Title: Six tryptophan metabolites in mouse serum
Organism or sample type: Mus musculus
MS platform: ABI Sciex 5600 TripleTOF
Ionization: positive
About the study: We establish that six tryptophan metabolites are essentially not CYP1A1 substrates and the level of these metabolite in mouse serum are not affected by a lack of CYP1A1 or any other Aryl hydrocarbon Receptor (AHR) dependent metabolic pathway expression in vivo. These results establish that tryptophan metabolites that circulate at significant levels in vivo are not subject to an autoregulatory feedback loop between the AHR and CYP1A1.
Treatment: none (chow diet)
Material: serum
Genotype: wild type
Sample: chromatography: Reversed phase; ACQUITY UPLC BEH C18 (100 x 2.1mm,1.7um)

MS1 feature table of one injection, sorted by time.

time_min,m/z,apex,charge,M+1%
13.08,279.1927,2.8e2,-,-
13.12,339.1600,6.1e2,-,-
13.17,249.1842,7.2e2,-,-
13.17,846.5475,5.2e2,-,-
13.17,435.8059,3.8e2,-,-
13.21,408.2468,1.2e3,-,-
13.21,844.5239,1.1e3,-,-
13.21,607.3930,8.0e2,-,-
13.21,817.5506,7.0e2,-,-
13.21,880.4692,5.8e2,-,-
13.21,126.9601,5.4e2,-,-
13.25,590.3230,1.1e3,-,-
13.25,385.1654,9.2e2,-,-
13.25,651.4267,9.1e2,-,-
13.25,804.9837,6.5e2,-,-
13.30,399.2609,1.2e3,-,-
13.30,124.9631,1.2e3,-,-
13.30,313.2370,1.1e3,-,-
13.30,801.5400,8.9e2,-,-
13.30,862.4922,7.0e2,-,-
13.30,84.9938,4.7e2,-,-
13.34,788.5307,1.2e3,-,-
13.34,444.7564,5.1e2,-,-
13.34,539.8549,4.0e2,-,-
13.38,835.5259,1.2e3,-,-
13.38,796.5214,8.9e2,-,-
13.38,122.0952,8.0e2,-,-
13.38,339.1649,6.9e2,-,-
13.38,407.8450,5.9e2,-,-
13.38,338.1690,5.4e2,-,-
13.43,479.3286,1.3e3,-,-
13.43,740.5200,1.3e3,-,-
13.43,293.2095,7.5e2,-,-
13.43,406.2468,6.2e2,-,-
13.47,831.5597,1.3e3,-,-
13.47,497.3442,1.3e3,-,-
13.47,824.5621,1.0e3,-,-
13.47,789.6581,1.0e3,-,-
13.47,319.1596,9.9e2,-,-
13.51,811.5886,1.2e3,-,-
13.51,891.8213,1.2e3,-,-
13.51,819.5792,1.1e3,-,-
13.56,777.5351,1.2e3,-,-
13.56,385.3382,1.2e3,-,-
13.56,891.8111,1.2e3,-,-
13.56,865.5266,9.8e2,-,-
13.56,387.1603,7.4e2,-,-
13.56,892.8565,5.4e2,-,-
13.60,778.5310,1.3e3,-,-
13.60,409.2467,1.1e3,-,-
13.60,406.7463,8.0e2,-,-
13.60,599.5005,7.5e2,-,-
13.60,852.5882,6.4e2,-,-
13.64,909.6703,1.2e3,-,-
13.64,423.2614,1.2e3,-,-
13.64,814.5459,9.4e2,-,-
13.69,654.3983,1.4e3,-,-
13.69,686.4423,9.9e2,-,-
13.69,757.6116,9.5e2,-,-
13.99,682.4247,9.5e2,-,-
13.99,407.8431,7.5e2,-,-
14.03,704.4149,1.2e3,-,-
14.03,789.5385,1.1e3,-,-
14.07,606.3700,1.4e3,-,-
14.07,724.4892,7.5e2,-,-
14.12,843.6481,9.3e2,-,-
14.16,538.8633,1.2e3,-,-
14.20,647.4253,1.3e3,-,-
14.20,398.8355,1.3e3,-,-
14.20,757.6151,1.2e3,-,-
14.20,700.4681,1.2e3,-,-
14.25,397.3792,9.5e2,-,-
14.42,83.9958,8.6e2,-,-
14.42,570.3973,5.2e2,-,-
14.46,654.4287,1.3e3,-,-
14.46,730.5665,1.2e3,-,-
14.51,842.3855,1.1e3,-,-
14.55,143.9582,5.4e2,-,-
14.68,641.4233,1.1e3,-,-
14.76,664.4201,1.4e3,-,-
14.76,523.8600,1.3e3,-,-
14.85,817.5819,1.2e3,-,-
14.85,83.9957,8.9e2,-,-
14.85,399.7549,6.0e2,-,-
14.89,730.5410,1.2e3,-,-
14.94,504.3216,1.2e3,-,-
14.94,60.0445,5.1e2,-,-
14.98,596.9027,6.5e2,-,-
15.07,284.2910,1.3e3,-,-
15.11,669.9486,1.1e3,-,-
15.11,661.4337,1.0e3,-,-
15.11,381.3456,6.7e2,-,-
15.15,352.2898,1.2e3,-,-
15.15,319.1621,9.3e2,-,-
15.20,423.2504,1.2e3,-,-
15.20,874.5632,1.2e3,-,-
15.20,401.7589,1.1e3,-,-
15.20,800.5573,1.1e3,-,-
15.20,84.9942,6.1e2,-,-
15.24,822.5839,1.3e3,-,-
